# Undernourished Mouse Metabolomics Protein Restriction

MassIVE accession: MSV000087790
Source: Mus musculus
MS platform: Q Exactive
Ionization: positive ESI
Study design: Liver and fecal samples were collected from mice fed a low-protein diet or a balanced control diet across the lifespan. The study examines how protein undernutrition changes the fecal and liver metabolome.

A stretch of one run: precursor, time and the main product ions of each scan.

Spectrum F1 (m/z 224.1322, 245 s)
<pre>
58.0663	12.40
60.0819	7.10
79.0555	23.23
91.0557	17.74
93.0714	62.06
95.0507	4.50
105.0463	2.51
113.9652	3.94
119.0512	5.14
121.0667	19.82
141.9606	2.60
155.9771	3.80
165.0572	31.45
224.1316	100.00
</pre>

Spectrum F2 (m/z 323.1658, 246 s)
<pre>
96.0823	4.18
124.0778	38.13
136.0780	53.37
164.0732	100.00
182.0841	80.81
</pre>

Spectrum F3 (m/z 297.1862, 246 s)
<pre>
67.0554	6.38
71.0502	4.91
71.0867	6.60
81.0711	9.14
95.0617	5.37
99.0821	4.11
121.0416	35.42
139.0525	100.00
297.1852	66.11
</pre>

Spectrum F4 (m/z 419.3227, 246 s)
<pre>
57.0710	52.44
71.0867	100.00
85.1025	48.49
121.0303	5.14
127.1500	6.05
149.0258	80.47
</pre>

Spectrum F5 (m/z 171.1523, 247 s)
<pre>
55.0554	29.76
69.0710	7.53
72.0456	100.00
83.0869	31.35
89.0724	78.52
89.9413	6.46
93.0715	8.65
107.0872	8.65
111.0823	17.38
125.0981	14.66
130.9689	8.78
148.9795	13.61
153.0941	4.32
171.1520	83.79
</pre>

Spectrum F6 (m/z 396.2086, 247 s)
<pre>
103.0560	8.51
131.0513	21.95
131.0876	4.38
137.0620	57.32
151.0780	5.60
161.0625	4.53
163.0780	55.76
175.0782	26.05
177.0939	100.00
187.0794	6.21
189.0939	4.07
211.0998	5.41
219.1046	10.86
237.1156	25.68
299.1325	13.11
325.1486	17.08
</pre>

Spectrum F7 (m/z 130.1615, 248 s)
<pre>
57.0711	7.91
74.0248	14.47
74.0976	8.32
77.9999	4.20
84.0457	2.88
84.0823	4.22
85.0661	2.90
87.0056	6.41
88.1135	62.21
113.9656	2.84
130.1612	100.00
</pre>

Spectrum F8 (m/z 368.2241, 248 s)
<pre>
124.0779	17.75
136.0778	32.18
164.0732	92.38
182.0842	100.00
</pre>

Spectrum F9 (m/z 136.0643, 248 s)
<pre>
91.0557	20.45
94.0412	1.49
94.0667	1.60
118.0669	14.61
119.0369	4.82
119.0509	2.05
136.0640	100.00
</pre>

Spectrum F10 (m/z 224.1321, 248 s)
<pre>
58.0663	16.67
60.0819	8.72
77.0398	5.18
79.0555	26.15
91.0557	20.59
93.0714	66.89
95.0505	4.48
113.9654	4.78
119.0511	8.09
121.0668	23.03
155.9774	3.97
159.9715	3.18
165.0574	35.40
200.9757	5.54
224.1316	100.00
</pre>

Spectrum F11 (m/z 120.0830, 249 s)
<pre>
91.0557	4.02
93.0713	14.37
103.0560	41.97
120.0827	100.00
</pre>

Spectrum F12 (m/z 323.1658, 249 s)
<pre>
96.0822	7.90
124.0779	25.76
136.0779	51.90
164.0732	100.00
182.0841	70.21
</pre>

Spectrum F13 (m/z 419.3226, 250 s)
<pre>
57.0710	46.12
71.0867	100.00
85.1025	51.86
127.1502	7.35
149.0257	79.74
</pre>

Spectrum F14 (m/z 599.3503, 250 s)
<pre>
70.0663	100.00
86.0978	34.81
141.1045	38.57
157.1361	5.20
169.0999	35.99
201.1267	11.92
203.1424	4.90
282.1859	7.51
371.2342	19.53
397.2141	8.31
</pre>

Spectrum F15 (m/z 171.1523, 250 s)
<pre>
55.0554	30.96
69.0710	9.05
72.0456	100.00
83.0869	42.94
89.0724	94.73
89.9413	9.82
93.0713	7.41
107.0871	9.34
111.0821	25.98
125.0985	17.13
130.9686	6.94
148.9797	7.59
153.0940	5.18
171.1519	90.28
</pre>

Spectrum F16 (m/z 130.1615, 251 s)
<pre>
57.0711	5.53
74.0249	12.39
74.0975	8.33
78.0000	4.70
84.0460	4.12
84.0822	4.51
85.0662	2.53
87.0055	12.94
88.1135	61.82
113.9657	5.25
130.1613	100.00
</pre>

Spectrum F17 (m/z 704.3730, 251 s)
<pre>
70.0663	41.89
84.0457	22.91
86.0978	4.78
101.0726	7.37
102.0566	17.59
120.0828	100.00
155.0839	7.01
165.1050	10.47
173.0949	13.34
201.0903	14.71
229.1582	18.49
276.1385	17.04
</pre>

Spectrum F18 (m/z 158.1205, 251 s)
<pre>
55.9355	41.46
56.0506	57.23
69.0711	24.76
70.0663	7.92
72.9383	21.79
74.0249	4.05
83.0871	4.46
86.0978	51.51
88.9699	7.30
89.9412	6.44
90.9490	4.87
97.0090	5.69
102.0566	30.05
107.9522	10.39
112.0777	5.38
112.1139	100.00
114.9737	4.74
125.0045	5.92
125.9627	4.69
128.9530	33.86
130.0673	7.21
130.1246	9.17
135.9474	16.80
146.9633	6.82
153.9580	4.98
158.1196	14.86
</pre>

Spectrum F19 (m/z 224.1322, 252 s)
<pre>
58.0663	14.12
60.0820	9.72
71.0504	5.19
77.0398	5.09
79.0555	28.27
91.0557	21.68
93.0714	74.02
95.0506	4.22
113.9656	4.54
119.0513	11.55
121.0669	26.25
126.0243	7.59
141.9610	3.07
155.9768	2.98
165.0573	37.43
224.1317	100.00
</pre>

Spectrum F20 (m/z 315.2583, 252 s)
<pre>
55.0554	13.10
57.0710	5.51
67.0554	12.50
69.0710	34.91
79.0554	11.10
81.0714	37.74
83.0504	12.73
93.0714	30.93
95.0870	18.69
97.0665	12.00
97.1028	14.23
107.0875	5.87
111.1186	7.95
121.1032	60.94
131.0873	6.51
139.1141	50.68
149.0984	8.07
157.1257	6.12
185.1204	11.47
203.1313	100.00
239.7274	4.99
259.1947	35.30
</pre>

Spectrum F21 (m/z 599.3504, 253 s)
<pre>
70.0663	100.00
86.0978	30.98
141.1046	39.16
157.1363	4.21
169.0998	35.64
201.1269	11.74
282.1858	8.59
371.2344	21.88
397.2150	8.09
</pre>

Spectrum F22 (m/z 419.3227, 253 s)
<pre>
57.0711	47.12
71.0867	100.00
85.1025	51.76
127.1499	5.34
149.0258	74.22
327.1276	5.23
</pre>

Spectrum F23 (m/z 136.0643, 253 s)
<pre>
56.9249	1.14
91.0557	23.21
94.0674	1.25
118.0670	13.37
119.0373	5.15
119.0508	2.19
136.0640	100.00
</pre>

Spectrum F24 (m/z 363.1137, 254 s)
<pre>
67.0553	5.35
79.0556	5.90
91.0558	5.35
93.0713	5.03
95.0505	8.62
107.0507	8.94
121.0667	16.91
125.0618	5.53
133.0308	5.49
135.0463	11.37
137.0618	7.77
149.0622	36.62
150.0694	4.91
151.0415	100.00
153.0578	5.32
165.0569	4.82
167.0726	10.63
177.0574	12.34
178.0653	27.29
195.0686	7.90
196.0761	19.30
327.2653	4.07
327.3132	4.57
</pre>

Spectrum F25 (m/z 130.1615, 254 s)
<pre>
57.0710	7.82
74.0248	14.86
74.0976	8.72
84.0457	3.15
84.0821	5.38
85.0661	3.74
86.0977	2.72
87.0056	6.64
88.1135	65.82
113.9658	2.76
130.1612	100.00
</pre>

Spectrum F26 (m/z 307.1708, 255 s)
<pre>
124.0780	11.41
126.0933	4.60
136.0779	64.06
138.0935	49.39
152.0726	15.01
164.0732	100.00
182.0838	23.75
289.1582	5.40
307.1678	4.83
</pre>

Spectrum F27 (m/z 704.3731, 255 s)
<pre>
70.0663	38.94
84.0457	21.39
86.0977	6.11
101.0725	6.16
102.0566	14.07
120.0827	100.00
165.1044	9.03
173.0947	13.01
181.1003	4.84
201.0907	13.95
229.1583	19.68
276.1389	15.39
</pre>

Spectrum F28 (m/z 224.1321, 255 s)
<pre>
58.0663	12.99
60.0820	9.80
71.0503	3.01
77.0397	4.50
79.0555	23.22
91.0557	22.78
93.0714	74.12
95.0506	7.36
103.0560	3.52
113.9657	5.32
119.0511	7.64
121.0668	18.16
155.9774	3.72
165.0575	36.65
200.9763	3.39
224.1317	100.00
</pre>

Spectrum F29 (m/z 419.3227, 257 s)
<pre>
57.0710	56.88
71.0867	100.00
85.1025	60.25
121.0301	4.95
127.1501	7.53
149.0258	79.54
</pre>

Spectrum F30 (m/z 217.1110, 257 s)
<pre>
55.0554	35.79
59.0502	4.10
83.0505	50.15
89.0611	17.21
101.0616	24.11
111.0459	100.00
113.0615	7.09
127.0777	8.69
129.0571	8.59
155.0729	88.77
173.0836	76.07
199.0995	7.00
217.1104	61.47
</pre>

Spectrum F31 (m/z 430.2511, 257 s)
<pre>
55.0189	8.31
57.0711	4.82
67.0553	4.75
81.0711	39.55
84.0822	30.10
87.0453	10.36
99.0456	51.95
102.0930	31.40
115.0408	45.36
123.1187	36.87
159.0679	56.20
216.1265	100.00
242.1428	4.01
430.2498	58.64
</pre>

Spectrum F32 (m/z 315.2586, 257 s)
<pre>
55.0554	12.41
57.0710	8.84
67.0554	10.01
69.0709	34.28
79.0555	17.65
81.0713	32.01
83.0502	6.80
93.0715	28.78
95.0871	12.54
97.0661	11.65
97.1028	18.23
107.0872	9.50
111.1186	6.26
121.1031	65.67
131.0873	7.58
139.1142	54.59
149.0983	12.67
185.1202	13.20
203.1308	100.00
259.1939	34.74
</pre>

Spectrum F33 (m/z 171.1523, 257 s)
<pre>
55.0554	30.86
69.0709	4.74
72.0455	99.71
83.0868	36.21
89.0723	100.00
89.9413	8.23
93.0714	7.48
100.1138	8.76
107.0874	4.27
111.0825	18.40
125.0981	13.81
130.9688	4.81
148.9795	10.58
171.1520	78.17
</pre>

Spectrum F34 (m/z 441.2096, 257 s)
<pre>
70.0662	8.42
72.0454	8.58
72.0819	4.04
100.0773	100.00
134.1046	4.24
145.0305	5.60
147.0464	13.82
163.0414	28.15
169.1364	29.64
177.0578	5.19
205.0525	50.24
229.1593	4.59
314.9315	4.42
441.2081	51.66
</pre>

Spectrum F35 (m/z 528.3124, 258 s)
<pre>
70.0663	100.00
86.0978	11.73
141.1045	27.64
169.1000	24.18
201.1264	9.04
300.1962	42.21
</pre>

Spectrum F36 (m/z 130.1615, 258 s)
<pre>
57.0710	6.74
74.0248	14.93
74.0976	8.74
77.9998	2.98
84.0457	2.75
84.0820	5.36
85.0661	2.87
87.0054	8.42
88.1135	64.06
130.1612	100.00
</pre>

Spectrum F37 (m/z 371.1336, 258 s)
<pre>
106.0670	10.73
148.0779	17.47
166.0889	100.00
291.1756	10.27
</pre>

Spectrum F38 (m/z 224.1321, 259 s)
<pre>
58.0663	13.12
60.0820	9.33
77.0398	5.64
79.0555	25.32
91.0557	22.39
93.0714	73.49
95.0508	5.97
113.9656	3.36
119.0510	7.26
121.0668	22.00
165.0574	34.96
200.9755	3.44
224.1317	100.00
</pre>

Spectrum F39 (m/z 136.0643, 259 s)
<pre>
56.9352	1.10
91.0557	21.04
96.0145	1.26
102.8914	1.36
118.0670	13.84
119.0373	4.96
119.0512	2.94
128.0312	1.25
136.0640	100.00
</pre>

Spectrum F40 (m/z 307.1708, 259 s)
<pre>
124.0776	15.91
126.0239	4.39
126.0933	6.74
136.0780	51.86
138.0936	46.07
152.0734	13.34
164.0733	100.00
166.0892	5.59
182.0844	26.86
289.1589	5.15
</pre>

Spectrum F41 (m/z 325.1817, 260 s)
<pre>
55.0553	5.47
83.0867	7.86
126.0932	6.40
136.0780	56.01
163.0415	15.80
164.0732	100.00
182.0842	80.03
</pre>

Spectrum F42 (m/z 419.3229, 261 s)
<pre>
57.0711	43.04
71.0867	100.00
85.1025	52.83
127.1503	6.76
149.0259	68.55
</pre>

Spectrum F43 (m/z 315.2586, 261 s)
<pre>
55.0554	10.94
57.0710	8.39
67.0553	11.35
69.0347	4.83
69.0711	32.03
79.0555	12.52
81.0713	29.74
83.0505	8.79
93.0715	27.39
95.0871	13.60
97.0665	13.15
97.1028	18.88
107.0871	11.11
121.1033	52.54
133.0672	11.97
139.1141	50.20
149.0986	10.85
185.1205	13.81
203.1312	100.00
259.1944	46.04
266.1230	4.77
290.1319	5.14
</pre>

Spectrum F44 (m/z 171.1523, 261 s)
<pre>
55.0554	19.95
72.0456	100.00
83.0868	26.71
89.0724	96.19
89.9412	6.98
93.0713	5.65
100.1139	7.12
107.0876	4.64
111.0821	13.26
125.0981	8.24
130.9685	5.86
148.9792	7.66
171.1519	80.62
</pre>

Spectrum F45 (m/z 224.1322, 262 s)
<pre>
58.0663	14.55
60.0820	8.54
77.0397	5.08
79.0555	25.54
91.0557	21.00
93.0714	67.72
95.0505	4.63
103.0559	2.83
113.9654	5.45
119.0513	8.18
121.0668	20.39
141.9606	3.13
155.9773	2.99
165.0573	34.96
200.9757	3.37
224.1317	100.00
</pre>

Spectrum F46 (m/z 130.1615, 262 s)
<pre>
57.0710	6.54
74.0248	14.53
74.0976	8.91
77.9999	2.79
84.0457	3.39
84.0821	5.18
87.0054	6.27
88.1134	68.16
130.1611	100.00
</pre>

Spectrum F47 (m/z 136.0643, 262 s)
<pre>
54.9204	1.26
91.0557	23.03
94.0416	1.68
94.0671	1.90
118.0671	13.32
119.0373	2.79
119.0514	2.11
136.0640	100.00
</pre>

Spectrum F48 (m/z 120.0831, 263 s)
<pre>
91.0557	5.56
93.0715	11.09
103.0559	42.58
120.0828	100.00
</pre>

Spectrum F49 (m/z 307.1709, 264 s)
<pre>
55.0553	5.30
79.0558	6.43
96.0824	5.40
103.0517	6.90
108.0209	5.56
124.0779	52.73
126.0926	7.82
136.0780	56.30
138.0938	38.53
152.0727	16.91
164.0730	100.00
166.0892	19.24
182.0688	8.76
182.0840	34.55
184.0996	17.40
</pre>

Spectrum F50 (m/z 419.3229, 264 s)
<pre>
57.0711	55.52
71.0867	100.00
85.1025	60.99
127.1506	4.71
149.0257	82.76
</pre>

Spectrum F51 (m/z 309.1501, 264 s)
<pre>
55.0554	5.35
67.0553	3.02
71.0867	30.83
83.0868	6.30
91.0559	3.77
95.0620	4.84
96.8984	3.45
99.0821	9.22
113.9323	2.80
119.0510	4.01
121.0415	9.67
126.0935	5.44
139.0523	27.56
147.0465	37.38
291.1391	8.33
291.1734	3.64
309.1492	100.00
</pre>
